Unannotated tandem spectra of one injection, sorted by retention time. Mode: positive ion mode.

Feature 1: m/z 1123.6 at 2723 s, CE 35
863.5:29 898.4:18 994.6:91 995.5:43 1037.6:38 1038.7:26 1065.6:999 1066.7:667 1067.7:166 1095.6:34 1096.6:25 1105.6:246 1106.6:155 1107.7:61

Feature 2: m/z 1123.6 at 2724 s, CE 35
863.4:20 864.5:17 898.6:18 994.6:60 995.6:38 1037.6:28 1065.6:999 1066.6:573 1067.6:195 1095.7:37 1096.7:23 1105.7:241 1106.7:143 1107.7:51

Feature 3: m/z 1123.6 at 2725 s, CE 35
863.5:27 898.6:17 994.6:62 995.5:39 1037.7:35 1038.7:23 1065.7:999 1066.7:605 1067.6:167 1095.7:39 1096.7:23 1105.7:233 1106.7:137 1107.7:39

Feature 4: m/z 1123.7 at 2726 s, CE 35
863.4:18 899.7:17 994.5:77 995.6:56 1037.7:40 1038.6:27 1065.6:999 1066.6:582 1067.6:195 1095.5:29 1096.7:27 1105.7:213 1106.7:153 1107.8:43

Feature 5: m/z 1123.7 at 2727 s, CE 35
863.5:24 994.5:72 995.6:47 1037.6:26 1038.7:28 1061.7:17 1065.7:999 1066.6:554 1067.7:186 1095.6:33 1096.7:21 1105.6:218 1106.7:149 1107.7:44

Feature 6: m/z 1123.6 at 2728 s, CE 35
863.5:24 898.6:18 994.6:75 995.5:39 1037.7:38 1038.7:17 1061.6:18 1065.6:999 1066.6:597 1067.7:164 1095.7:33 1105.6:236 1106.6:150 1107.7:43

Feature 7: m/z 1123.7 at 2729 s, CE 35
863.5:28 898.5:25 994.6:67 995.6:54 1037.6:45 1038.6:35 1065.6:999 1066.6:660 1067.7:193 1095.6:45 1096.6:27 1105.6:236 1106.6:140 1107.6:54

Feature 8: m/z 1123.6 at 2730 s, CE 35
864.5:20 898.5:23 994.6:71 995.6:39 1037.6:30 1038.6:23 1065.6:999 1066.6:591 1067.6:170 1095.6:46 1096.6:26 1105.7:253 1106.6:162 1107.8:50

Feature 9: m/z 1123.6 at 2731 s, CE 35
863.4:26 898.6:20 994.6:93 995.6:45 1037.6:33 1038.7:33 1065.6:999 1066.6:630 1067.7:182 1095.6:36 1096.7:24 1105.6:227 1106.6:167 1107.7:50

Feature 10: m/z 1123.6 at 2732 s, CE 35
863.5:26 994.7:72 995.6:43 1037.6:38 1038.7:29 1061.7:16 1065.6:999 1066.7:678 1067.8:202 1095.7:37 1096.7:26 1105.6:206 1106.7:174 1107.8:54

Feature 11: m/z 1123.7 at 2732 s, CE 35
863.5:31 948.5:16 994.5:74 995.6:42 1037.6:30 1038.6:26 1065.6:999 1066.6:595 1067.6:196 1095.6:33 1096.7:23 1105.6:228 1106.6:170 1107.7:40

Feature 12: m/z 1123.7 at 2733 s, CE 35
863.5:25 898.5:19 994.6:68 995.6:49 1037.6:29 1038.6:24 1065.6:999 1066.6:618 1067.7:192 1095.6:33 1096.6:21 1105.6:226 1106.6:167 1107.6:45

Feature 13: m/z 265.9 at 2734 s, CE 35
249.1:999

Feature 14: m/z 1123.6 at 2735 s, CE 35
863.5:23 994.6:75 995.6:51 996.7:13 1037.6:38 1038.6:24 1065.6:999 1066.6:597 1067.6:155 1095.7:35 1096.7:20 1105.6:225 1106.6:140 1107.7:44

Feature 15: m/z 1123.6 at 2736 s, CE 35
863.4:28 898.5:22 994.6:50 995.6:53 1037.7:30 1038.6:32 1065.6:999 1066.7:636 1067.7:203 1095.6:29 1096.7:28 1105.6:217 1106.7:159 1107.8:52

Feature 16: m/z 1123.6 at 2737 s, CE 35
863.3:22 864.5:16 994.5:82 995.6:56 1037.7:30 1038.6:18 1065.6:999 1066.6:644 1067.6:189 1095.6:34 1096.6:17 1105.6:241 1106.7:165 1107.7:54

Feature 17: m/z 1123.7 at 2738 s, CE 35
863.4:18 898.5:16 994.5:72 995.6:45 1037.7:34 1038.6:22 1065.6:999 1066.6:610 1067.7:194 1095.6:36 1096.7:17 1105.6:225 1106.7:143 1107.7:39

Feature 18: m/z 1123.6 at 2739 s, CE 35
863.6:24 948.6:20 994.7:82 995.6:36 1037.6:33 1038.7:26 1061.7:16 1065.6:999 1066.6:543 1067.7:177 1095.6:35 1105.6:225 1106.6:152 1107.6:53

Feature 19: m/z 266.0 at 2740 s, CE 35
197.2:12 249.0:999

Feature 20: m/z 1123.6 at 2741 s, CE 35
863.5:23 994.6:77 995.5:53 996.7:16 1037.6:42 1038.6:21 1065.6:999 1066.6:588 1067.7:208 1095.6:31 1096.6:36 1105.6:264 1106.6:162 1107.6:58

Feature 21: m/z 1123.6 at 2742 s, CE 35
863.5:19 864.5:16 994.5:55 995.6:39 1037.6:39 1038.6:21 1065.6:999 1066.6:609 1067.6:166 1095.6:29 1096.8:19 1105.6:215 1106.6:146 1107.7:60

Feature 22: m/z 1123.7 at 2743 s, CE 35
863.4:29 898.6:19 994.6:69 995.6:37 1037.7:34 1038.7:24 1065.6:999 1066.6:649 1067.6:187 1095.7:39 1096.7:20 1105.7:262 1106.6:164 1107.6:59

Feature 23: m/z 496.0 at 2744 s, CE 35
285.3:73 303.1:50 443.3:35 461.2:999 478.8:633

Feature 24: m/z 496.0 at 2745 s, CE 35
285.3:69 303.1:50 443.3:28 461.1:999 478.3:102 478.9:587

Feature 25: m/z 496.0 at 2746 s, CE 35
285.2:77 302.5:11 303.2:59 443.3:27 461.2:999 478.8:718

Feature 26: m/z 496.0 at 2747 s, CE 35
285.2:67 303.0:47 443.2:28 461.1:999 478.3:74 478.9:546

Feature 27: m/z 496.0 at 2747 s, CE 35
285.1:70 303.0:45 443.3:27 461.2:999 478.8:602

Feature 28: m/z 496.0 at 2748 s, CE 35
285.1:76 303.1:41 443.2:27 461.2:999 478.3:78 478.9:547

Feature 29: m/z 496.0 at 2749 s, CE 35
285.3:65 302.9:46 443.2:25 461.2:999 478.9:638

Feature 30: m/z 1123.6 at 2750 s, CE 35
863.5:23 864.5:21 994.5:73 995.6:41 1037.6:32 1038.6:17 1065.7:999 1066.6:624 1067.6:199 1095.7:39 1096.7:27 1105.7:229 1106.7:166 1107.6:49

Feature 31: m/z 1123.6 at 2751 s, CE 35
863.4:18 898.6:22 994.6:93 995.5:38 1037.6:39 1061.8:17 1065.6:999 1066.6:667 1067.7:202 1095.7:33 1096.6:25 1105.6:280 1106.6:146 1107.7:48

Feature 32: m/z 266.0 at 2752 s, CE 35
165.1:11 249.1:999

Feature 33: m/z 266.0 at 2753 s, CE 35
147.2:12 249.1:999

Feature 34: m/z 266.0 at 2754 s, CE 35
249.1:999

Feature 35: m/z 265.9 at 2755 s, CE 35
249.0:999

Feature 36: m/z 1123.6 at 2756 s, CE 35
863.6:22 898.5:15 994.6:82 995.6:51 1037.6:37 1038.7:25 1065.6:999 1066.6:609 1067.7:188 1095.8:29 1096.7:33 1105.7:231 1106.7:146 1107.7:50

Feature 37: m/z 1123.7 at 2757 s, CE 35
863.5:27 898.6:16 994.5:71 995.6:53 1037.6:23 1038.7:24 1065.6:999 1066.6:541 1067.7:191 1095.5:36 1096.7:20 1105.6:219 1106.6:135 1107.6:61

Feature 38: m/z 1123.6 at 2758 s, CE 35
863.5:26 898.3:19 994.6:66 995.6:40 1037.6:37 1038.6:30 1065.6:999 1066.6:568 1067.6:189 1095.6:39 1096.6:30 1105.6:205 1106.6:154 1107.7:53

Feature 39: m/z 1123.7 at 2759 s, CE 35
863.5:20 864.6:18 898.6:18 994.6:77 995.6:38 1037.6:24 1038.6:18 1065.6:999 1066.6:594 1067.6:212 1095.6:33 1105.6:224 1106.6:137 1107.8:51

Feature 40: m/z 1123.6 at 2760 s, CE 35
863.5:25 898.5:17 994.7:69 995.5:41 1037.6:39 1038.5:24 1062.8:16 1065.6:999 1066.6:553 1067.7:189 1095.6:31 1105.7:252 1106.7:139 1107.6:43

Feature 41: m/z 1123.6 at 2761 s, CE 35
863.5:30 864.7:15 994.6:72 995.6:43 1037.7:34 1038.7:26 1065.6:999 1066.6:678 1067.6:201 1095.7:48 1096.7:24 1105.7:265 1106.7:174 1107.7:59

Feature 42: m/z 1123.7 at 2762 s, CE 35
863.4:23 994.5:77 995.6:40 1037.6:35 1038.6:24 1061.7:15 1065.6:999 1066.6:540 1067.7:171 1095.7:32 1096.6:24 1105.6:224 1106.6:144 1107.7:48

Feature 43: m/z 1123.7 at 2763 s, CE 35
863.5:24 864.5:19 994.5:61 995.6:53 996.6:18 1037.6:33 1038.6:37 1065.6:999 1066.6:597 1067.7:195 1095.6:45 1105.6:222 1106.7:165 1107.7:54

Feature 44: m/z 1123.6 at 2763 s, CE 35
863.5:25 994.6:91 995.6:43 1037.7:27 1038.6:26 1061.7:16 1065.6:999 1066.6:578 1067.7:168 1095.5:35 1096.6:30 1105.6:226 1106.6:136 1107.8:37

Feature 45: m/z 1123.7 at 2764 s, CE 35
863.5:29 898.7:19 994.6:69 995.5:37 1037.6:34 1038.6:27 1065.6:999 1066.6:578 1067.6:182 1095.7:36 1096.6:26 1105.7:232 1106.6:162 1107.6:57

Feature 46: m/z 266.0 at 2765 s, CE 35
249.1:999

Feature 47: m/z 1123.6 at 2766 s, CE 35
863.4:27 864.4:17 994.6:72 995.5:42 1037.6:34 1038.5:33 1065.6:999 1066.6:621 1067.6:206 1095.6:52 1096.6:20 1105.6:240 1106.7:143 1107.8:35

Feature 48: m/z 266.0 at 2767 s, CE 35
249.1:999

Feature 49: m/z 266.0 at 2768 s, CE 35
249.1:999

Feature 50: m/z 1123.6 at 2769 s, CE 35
863.5:20 898.5:17 994.6:75 995.5:36 1037.7:28 1038.6:23 1065.6:999 1066.6:610 1067.6:143 1095.9:25 1096.7:26 1105.6:230 1106.7:148 1107.7:46

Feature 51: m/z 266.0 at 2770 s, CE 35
249.1:999

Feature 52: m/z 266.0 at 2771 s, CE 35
249.0:999

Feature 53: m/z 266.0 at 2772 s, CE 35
249.0:999

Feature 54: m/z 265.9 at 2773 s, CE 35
249.1:999

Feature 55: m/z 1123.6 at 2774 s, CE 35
863.5:19 898.6:19 994.6:74 995.6:47 1037.6:34 1038.6:20 1061.6:19 1065.7:999 1066.6:613 1067.6:153 1095.7:27 1105.6:217 1106.7:149 1107.7:45

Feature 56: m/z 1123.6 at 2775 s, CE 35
863.5:28 864.5:16 994.6:78 995.6:41 1037.7:51 1038.6:21 1065.6:999 1066.6:650 1067.6:176 1095.7:36 1096.6:25 1105.6:250 1106.7:173 1107.7:44

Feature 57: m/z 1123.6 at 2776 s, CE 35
863.5:26 898.6:18 994.6:79 995.7:41 1037.7:33 1038.7:20 1065.7:999 1066.7:648 1067.6:174 1095.6:25 1096.7:17 1105.7:234 1106.7:156 1107.8:42

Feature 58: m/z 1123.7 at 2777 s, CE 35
864.3:20 994.6:76 995.6:49 996.6:24 1037.7:40 1038.6:26 1065.6:999 1066.7:542 1067.6:167 1095.6:27 1096.6:22 1105.7:231 1106.6:137 1107.8:62

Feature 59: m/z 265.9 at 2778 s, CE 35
249.0:999

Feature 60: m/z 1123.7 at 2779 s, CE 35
863.4:26 898.6:21 994.6:87 995.6:37 1037.6:31 1038.5:30 1065.7:999 1066.6:570 1067.6:214 1095.6:38 1096.7:20 1105.6:221 1106.7:166 1107.7:51

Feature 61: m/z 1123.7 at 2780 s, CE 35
863.5:26 994.6:79 995.6:43 996.7:18 1037.6:34 1038.6:31 1065.6:999 1066.6:573 1067.7:192 1095.6:33 1096.8:22 1105.6:241 1106.6:150 1107.8:46

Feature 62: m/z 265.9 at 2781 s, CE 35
249.1:999

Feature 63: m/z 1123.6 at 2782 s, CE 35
863.4:27 948.6:15 994.7:82 995.6:42 1037.6:44 1038.6:26 1065.6:999 1066.6:610 1067.7:187 1095.6:40 1096.6:19 1105.6:249 1106.6:175 1107.6:45

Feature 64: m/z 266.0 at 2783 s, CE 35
249.1:999

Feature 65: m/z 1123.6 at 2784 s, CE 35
863.4:29 898.7:19 994.5:84 995.7:38 1037.6:50 1038.7:32 1065.6:999 1066.6:572 1067.7:190 1095.6:34 1096.6:17 1105.7:231 1106.7:172 1107.7:40

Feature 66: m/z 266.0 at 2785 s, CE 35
249.0:999

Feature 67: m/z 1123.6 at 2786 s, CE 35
863.5:29 898.5:20 994.5:79 995.6:41 1037.7:41 1038.7:27 1065.6:999 1066.6:534 1067.6:178 1095.6:28 1096.7:27 1105.6:210 1106.7:137 1107.7:45

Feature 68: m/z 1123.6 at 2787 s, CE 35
863.4:24 994.6:81 995.6:40 1037.7:27 1038.7:24 1061.7:17 1065.6:999 1066.7:548 1067.7:163 1095.7:40 1096.7:22 1105.6:244 1106.7:158 1107.8:46

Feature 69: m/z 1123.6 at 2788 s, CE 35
863.5:30 898.6:22 994.6:77 995.6:45 1037.6:35 1038.7:26 1065.6:999 1066.6:598 1067.7:189 1095.7:31 1096.7:24 1105.7:257 1106.7:166 1107.8:39

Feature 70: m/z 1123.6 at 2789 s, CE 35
863.6:19 948.6:15 994.5:84 995.6:42 1037.7:35 1038.7:19 1065.6:999 1066.7:670 1067.7:194 1095.6:45 1096.7:22 1105.6:255 1106.7:183 1107.7:56

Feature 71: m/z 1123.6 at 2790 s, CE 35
863.5:22 994.6:93 995.6:35 1037.6:28 1038.7:27 1061.6:19 1065.6:999 1066.7:601 1067.7:224 1095.6:31 1096.8:19 1105.7:272 1106.6:166 1107.7:44

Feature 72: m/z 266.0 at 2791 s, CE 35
249.0:999

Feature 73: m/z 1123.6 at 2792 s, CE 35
863.5:24 948.6:16 994.6:79 995.6:53 1037.6:30 1038.6:27 1065.6:999 1066.6:588 1067.6:172 1095.6:45 1096.7:28 1105.6:228 1106.7:143 1107.8:45

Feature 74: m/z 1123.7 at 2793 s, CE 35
863.5:16 898.5:12 994.6:68 995.6:46 1037.6:35 1038.7:15 1065.6:999 1066.6:575 1067.6:186 1095.6:33 1096.6:22 1105.6:218 1106.6:155 1107.6:49

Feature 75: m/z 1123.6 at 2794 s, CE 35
863.3:21 898.5:15 994.6:77 995.6:47 1037.5:26 1038.6:25 1065.6:999 1066.6:576 1067.7:189 1095.6:40 1096.6:21 1105.6:242 1106.6:131 1107.6:42

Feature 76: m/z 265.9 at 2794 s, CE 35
249.0:999

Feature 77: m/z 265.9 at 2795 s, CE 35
249.0:999

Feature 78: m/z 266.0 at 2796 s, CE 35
249.0:999

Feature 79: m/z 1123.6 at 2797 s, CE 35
863.4:27 994.6:70 995.6:43 1037.7:38 1038.7:18 1061.8:19 1065.6:999 1066.6:575 1067.6:180 1095.5:24 1096.6:17 1105.6:231 1106.7:149 1107.8:39

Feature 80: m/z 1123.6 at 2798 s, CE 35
863.5:24 898.6:25 994.6:81 995.6:41 1037.6:41 1038.6:16 1065.6:999 1066.6:598 1067.6:173 1095.5:32 1096.6:21 1105.6:235 1106.6:139 1107.7:46

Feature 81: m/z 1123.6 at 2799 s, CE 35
863.4:31 898.5:20 994.6:101 995.6:39 1037.6:30 1038.6:31 1065.6:999 1066.6:599 1067.6:184 1095.8:33 1096.7:33 1105.7:232 1106.6:159 1107.7:50

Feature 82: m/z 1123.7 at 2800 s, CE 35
863.4:21 898.5:17 994.6:75 995.5:30 1037.7:28 1038.6:22 1065.6:999 1066.7:587 1067.7:171 1095.6:36 1096.6:17 1105.7:229 1106.7:149 1107.7:53

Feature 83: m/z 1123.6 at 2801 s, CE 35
863.4:25 898.6:20 994.5:63 995.6:34 1037.6:30 1038.6:36 1065.6:999 1066.6:675 1067.6:176 1095.7:36 1096.7:24 1105.7:272 1106.7:198 1107.7:48

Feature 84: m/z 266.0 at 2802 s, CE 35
249.0:999

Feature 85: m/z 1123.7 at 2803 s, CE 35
863.5:30 898.6:14 994.6:66 995.7:27 1037.6:30 1038.6:21 1065.6:999 1066.6:578 1067.7:149 1095.7:32 1096.7:24 1105.6:229 1106.7:136 1107.7:34

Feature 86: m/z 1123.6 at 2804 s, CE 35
863.4:24 898.5:19 994.5:70 995.5:43 1037.7:28 1038.6:22 1065.6:999 1066.6:666 1067.7:217 1095.7:37 1096.7:24 1105.6:256 1106.6:177 1107.7:45

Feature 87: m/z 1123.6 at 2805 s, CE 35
863.5:16 898.5:15 994.6:60 995.6:36 1037.7:39 1038.7:24 1065.7:999 1066.6:646 1067.6:186 1095.8:28 1096.7:22 1105.6:215 1106.7:150 1107.7:33

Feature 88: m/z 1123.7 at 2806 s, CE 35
863.4:19 994.6:59 995.6:55 996.7:21 1037.7:35 1038.7:28 1065.6:999 1066.6:668 1067.6:182 1095.5:37 1096.7:19 1105.6:230 1106.6:158 1107.7:62

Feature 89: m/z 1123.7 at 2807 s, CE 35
863.5:28 864.5:20 994.6:79 995.6:40 1037.7:36 1038.6:32 1065.6:999 1066.6:666 1067.7:209 1095.6:30 1096.7:21 1105.6:232 1106.7:135 1107.7:65

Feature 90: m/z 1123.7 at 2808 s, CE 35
898.5:26 994.7:72 995.6:45 996.7:24 1037.7:44 1038.6:28 1065.6:999 1066.6:714 1067.6:205 1095.6:35 1096.6:31 1105.7:247 1106.7:170 1107.7:64

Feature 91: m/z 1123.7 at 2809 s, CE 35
863.5:24 898.5:23 994.5:72 995.5:57 996.7:16 1037.6:38 1038.6:22 1065.6:999 1066.6:617 1067.6:192 1095.7:37 1105.7:222 1106.7:152 1107.6:60

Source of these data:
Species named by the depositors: Lotus japonicus
MS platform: LTQ-FT (Thermo Fisher Scientific)
Sample: ecotype: B-129; tissue: stem; organism: Lotus japonicus
Project: Metabolic profiling of flavonoids in Lotus japonicus
